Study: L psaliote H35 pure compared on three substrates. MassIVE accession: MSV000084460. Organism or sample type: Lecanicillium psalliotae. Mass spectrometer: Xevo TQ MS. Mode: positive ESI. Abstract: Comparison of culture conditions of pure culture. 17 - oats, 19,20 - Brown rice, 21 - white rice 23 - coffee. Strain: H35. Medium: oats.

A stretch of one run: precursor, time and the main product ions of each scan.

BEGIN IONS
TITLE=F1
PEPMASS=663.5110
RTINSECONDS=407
60.0463 18
97.1045 34
133.0984 23
136.0693 31
197.1321 32
245.2263 41
262.2488 56
263.2442 16
280.2639 100
377.4385 17
384.2434 16
384.3909 21
394.3181 25
411.2815 18
496.2636 23
551.3495 20
607.3958 81
608.4090 17
645.3992 27
646.6124 80
647.4694 34
647.6216 18
END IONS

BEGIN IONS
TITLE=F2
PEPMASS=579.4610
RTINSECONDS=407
161.0100 6
223.1109 8
257.2375 12
266.2552 6
280.2585 9
285.1095 7
300.2990 12
337.2050 8
351.2246 16
366.1743 8
368.3513 10
443.3221 8
492.3117 7
537.3199 8
538.2822 10
538.3017 19
539.3271 21
546.1878 10
562.5151 20
563.5579 23
564.1615 7
579.4619 100
END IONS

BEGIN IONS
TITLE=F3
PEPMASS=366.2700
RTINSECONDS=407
93.0646 3
95.0897 7
121.1009 3
149.1376 4
172.1194 4
175.1372 4
181.0999 3
229.1960 3
242.1544 4
245.2253 4
247.1485 4
263.2521 3
306.2766 100
307.2760 12
308.2895 13
308.3048 9
324.2749 5
324.2894 9
326.2996 15
333.2137 8
344.0958 4
347.1657 4
END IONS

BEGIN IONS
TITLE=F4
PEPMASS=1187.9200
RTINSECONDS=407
110.1001 14
573.2960 34
574.2921 18
575.2833 35
583.2983 10
599.2822 12
600.2977 9
637.3887 20
684.2716 7
687.3342 7
801.4223 100
802.4465 13
986.5808 7
988.5438 20
988.5675 8
1025.6520 8
1073.5675 11
1074.5900 12
1075.8392 16
1127.7043 8
1128.6610 10
1130.7172 8
END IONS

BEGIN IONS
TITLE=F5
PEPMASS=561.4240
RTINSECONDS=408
89.0655 27
142.0588 26
167.0825 29
168.1022 35
182.1182 32
262.2488 57
288.0851 41
317.1105 28
342.1649 74
353.2429 56
353.2569 76
376.2969 100
376.3098 49
394.3169 72
401.3549 32
435.2218 32
441.3030 28
465.2479 31
523.2737 29
523.3064 98
530.3663 34
531.2917 34
END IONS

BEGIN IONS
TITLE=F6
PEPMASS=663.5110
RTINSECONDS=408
119.0865 32
262.2428 36
280.2576 82
298.2696 64
327.2259 21
336.1219 27
344.2542 21
351.2325 46
356.2984 22
384.3839 38
396.2960 27
461.2881 60
551.3049 32
551.3309 100
553.3514 33
586.3623 31
607.3765 38
628.6108 28
637.3233 21
646.5977 62
END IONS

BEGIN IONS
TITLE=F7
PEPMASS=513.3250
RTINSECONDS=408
92.0555 32
115.0420 92
214.1386 100
215.1599 44
239.1636 68
276.2687 30
328.2080 27
332.3066 63
350.2578 30
352.2261 39
356.2855 32
363.2317 28
421.2486 55
432.2678 35
437.3225 30
451.2522 31
455.3770 56
461.3386 31
472.2354 42
479.3193 31
483.3063 27
498.4658 44
END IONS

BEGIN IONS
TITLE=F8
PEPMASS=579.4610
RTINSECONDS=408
69.0665 22
138.1176 18
184.1711 42
295.2828 16
301.2032 30
360.1044 18
411.4242 56
419.2721 18
473.2717 27
479.2742 16
482.2599 28
521.2749 41
522.2949 17
538.2922 19
538.3472 22
539.2675 28
539.3113 100
539.3626 39
540.2964 42
541.2538 21
561.5038 15
564.5243 73
END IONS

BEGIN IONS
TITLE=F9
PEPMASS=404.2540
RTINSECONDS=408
69.0679 15
84.0882 15
109.1016 18
145.1001 18
154.0813 18
177.1635 14
186.0833 17
192.0964 17
198.0983 14
215.1404 17
225.1312 24
227.1070 17
260.1472 20
283.1709 32
284.1718 16
297.1875 17
315.2186 23
318.1541 18
359.3516 15
367.2471 23
373.2861 100
375.2990 23
END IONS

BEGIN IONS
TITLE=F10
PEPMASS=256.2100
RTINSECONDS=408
132.9972 100
135.0435 18
136.1222 38
149.1329 42
168.0959 43
172.9937 27
175.0171 29
183.1141 53
187.1250 22
201.1383 17
211.1368 28
213.0875 21
213.1254 19
217.0759 56
217.0877 43
223.1100 18
229.1307 17
230.1578 62
237.1219 24
239.1523 29
241.1883 37
END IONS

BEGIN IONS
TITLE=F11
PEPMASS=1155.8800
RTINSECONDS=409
109.1038 38
123.1207 19
169.1167 22
380.3263 16
545.3397 22
573.2776 48
573.2954 97
574.2927 84
693.4071 13
786.4594 14
801.4139 100
801.4410 28
802.4206 25
954.5395 14
968.3120 31
987.5312 50
987.5792 64
988.5396 27
988.5847 28
989.5718 20
1097.6245 17
1128.2843 16
END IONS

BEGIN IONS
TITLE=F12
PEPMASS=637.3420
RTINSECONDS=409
109.1023 8
162.0630 7
176.0370 43
247.1980 5
260.0555 100
261.0563 10
265.1682 6
349.2472 5
378.2345 5
378.3338 9
443.2896 6
463.3372 5
465.1785 5
483.3007 5
505.4061 16
555.2880 5
575.2982 9
596.1462 6
618.5295 5
625.3352 5
635.4264 9
637.3440 26
END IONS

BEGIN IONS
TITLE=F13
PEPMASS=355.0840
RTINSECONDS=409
137.0601 64
138.0601 8
151.0394 39
171.0405 21
175.0739 9
203.0710 19
217.0666 6
235.0746 4
239.1057 4
240.1112 6
246.0665 4
249.0885 21
264.2452 8
267.1023 7
277.0798 6
295.0877 6
313.2158 5
315.2249 9
327.1227 100
328.1227 17
329.1263 5
340.2702 7
END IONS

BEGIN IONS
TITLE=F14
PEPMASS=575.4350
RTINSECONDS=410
95.0866 54
133.1031 33
178.1078 79
236.0608 100
265.2523 75
298.2768 43
309.1461 41
325.2183 35
367.2586 59
421.2502 60
490.3514 70
505.2486 40
533.3796 54
558.3956 40
559.4834 33
END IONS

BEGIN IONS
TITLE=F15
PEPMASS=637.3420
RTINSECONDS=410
131.0838 14
176.0301 38
177.0731 25
260.0506 100
260.0649 49
261.0563 59
300.2339 12
317.1567 17
332.1708 33
402.1154 24
438.1467 18
452.2117 12
478.0167 16
494.2034 15
504.4077 13
505.2617 22
505.3780 18
521.0644 67
534.2935 18
549.3510 23
568.3777 13
620.6176 13
END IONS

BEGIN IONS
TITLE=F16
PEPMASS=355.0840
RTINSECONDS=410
137.0589 15
148.1187 4
187.0390 7
245.1971 5
250.1017 10
257.1141 16
265.1989 5
267.0015 5
277.0695 4
283.1029 5
284.1761 11
293.0768 5
308.1977 5
311.1052 10
315.2263 100
315.2426 42
316.2345 32
327.1206 21
327.1439 7
327.2476 6
328.1188 10
329.1234 5
END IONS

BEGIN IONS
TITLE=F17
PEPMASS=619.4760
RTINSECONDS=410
160.0407 30
161.0347 6
161.1360 7
185.1373 6
216.0716 6
243.2224 5
244.0601 100
245.0613 8
247.1475 6
291.0892 5
298.0734 4
338.2726 4
367.1488 4
376.3133 5
401.2342 11
453.2195 4
474.3002 7
499.2499 6
502.4516 11
562.4600 6
574.3403 4
600.5792 5
END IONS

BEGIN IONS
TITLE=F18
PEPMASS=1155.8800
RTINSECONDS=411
124.1232 25
136.1103 19
290.1699 22
371.1708 22
393.1975 14
417.0938 15
454.3394 22
468.3098 15
482.3005 18
575.3031 96
576.3065 51
581.5580 22
651.4309 44
652.1597 34
657.4805 34
675.2800 14
761.4517 20
773.4559 21
804.4457 27
953.4894 15
989.5732 100
1089.3972 25
END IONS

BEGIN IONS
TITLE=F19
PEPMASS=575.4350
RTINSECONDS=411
135.1127 28
167.1389 27
175.0775 37
194.0475 22
241.1650 22
249.1752 27
263.2420 91
279.2327 58
312.1248 26
326.2993 25
359.3110 42
366.3733 100
409.2115 60
427.2063 33
465.3052 39
518.3185 30
522.2903 23
535.3302 31
537.3107 81
546.2921 57
559.3539 38
559.3786 30
END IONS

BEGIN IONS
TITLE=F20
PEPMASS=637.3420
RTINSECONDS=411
85.0677 10
176.0289 13
260.0507 100
340.2726 10
508.3382 20
521.0681 24
538.0897 19
595.1666 11
END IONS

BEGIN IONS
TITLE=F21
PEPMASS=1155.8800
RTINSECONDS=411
187.1310 20
322.2694 73
492.3956 39
526.3547 27
575.3062 36
598.2957 18
635.1519 23
636.3449 55
699.3901 16
712.4020 17
743.2415 18
744.3929 22
791.5250 36
804.4333 45
953.5494 43
989.5474 23
989.5803 18
1069.5468 20
1097.6230 16
1137.7571 100
END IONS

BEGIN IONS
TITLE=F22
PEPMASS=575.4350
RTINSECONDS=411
162.0733 3
180.0887 4
192.0963 3
239.1157 3
263.0577 3
264.1918 2
277.2147 3
296.1463 3
301.2120 2
372.3292 3
444.3343 100
444.3808 3
445.3350 20
459.3301 4
475.3110 2
501.3580 3
511.3489 4
519.3423 4
528.2474 3
534.2187 12
537.3195 4
542.3064 3
END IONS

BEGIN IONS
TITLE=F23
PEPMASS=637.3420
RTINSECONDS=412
119.0876 47
160.0387 71
172.0786 21
260.0513 75
266.0348 16
299.1302 100
313.0849 24
418.2271 18
447.1949 17
462.2603 31
466.1308 17
545.3455 13
564.2856 16
574.4273 13
581.4510 14
595.3406 15
598.4246 54
599.3125 17
604.3073 14
605.2709 21
605.3517 18
607.2964 14
END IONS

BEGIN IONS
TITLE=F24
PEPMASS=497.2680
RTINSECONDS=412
227.1342 1
236.1475 9
284.2116 1
371.1930 2
372.8434 1
405.3188 1
414.2505 1
456.3083 1
467.2783 1
478.2718 1
480.3675 10
481.3537 2
481.3798 2
482.3705 3
482.3921 2
497.2650 100
END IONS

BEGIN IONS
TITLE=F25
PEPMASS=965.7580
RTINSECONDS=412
481.2426 3
481.2907 100
482.2953 25
483.3075 2
507.3058 25
508.3086 11
508.3303 3
509.3139 2
END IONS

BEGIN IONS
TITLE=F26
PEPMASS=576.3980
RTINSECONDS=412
162.0712 4
162.0886 4
169.1167 2
180.0917 8
444.3333 100
444.4995 5
445.3369 27
446.3366 3
539.3432 2
559.2053 2
END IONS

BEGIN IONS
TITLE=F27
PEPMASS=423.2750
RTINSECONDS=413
121.0981 34
133.1034 48
135.1194 24
162.1844 36
165.0884 63
166.0940 28
189.0906 29
195.1266 61
201.1255 34
205.1168 26
216.1142 30
237.1637 24
241.1953 25
372.8007 53
383.1379 72
405.2780 30
405.3188 35
407.2810 49
407.2995 64
407.4781 36
408.2849 100
408.3515 32
END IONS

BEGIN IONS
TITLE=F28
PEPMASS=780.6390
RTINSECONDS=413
86.0966 7
124.9950 3
146.9825 6
184.0735 81
185.0824 2
441.2364 2
465.2403 3
575.5006 20
576.5015 4
576.5242 3
597.4829 100
598.4907 43
599.4852 6
721.4758 66
722.4797 35
723.4850 8
END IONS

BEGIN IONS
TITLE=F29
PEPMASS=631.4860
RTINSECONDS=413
91.0559 5
195.0996 5
245.1499 9
317.2025 6
335.2153 7
337.2074 4
337.2333 100
338.2378 7
353.2290 29
354.2297 3
383.1883 5
509.2909 3
517.4187 4
530.3462 9
582.2478 9
590.2969 5
599.3249 4
602.3588 4
613.4348 14
614.4438 6
615.4542 5
629.4286 3
END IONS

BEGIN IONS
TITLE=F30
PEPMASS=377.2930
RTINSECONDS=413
69.0674 55
84.9595 29
93.0681 29
107.0860 76
133.1025 61
143.0901 24
157.1052 28
172.1201 25
183.1136 46
197.1325 88
198.1376 37
199.1475 36
213.1693 26
221.1325 38
241.2126 23
250.1673 67
251.1734 88
252.1835 100
253.1928 62
265.1937 22
293.2245 62
307.2365 29
END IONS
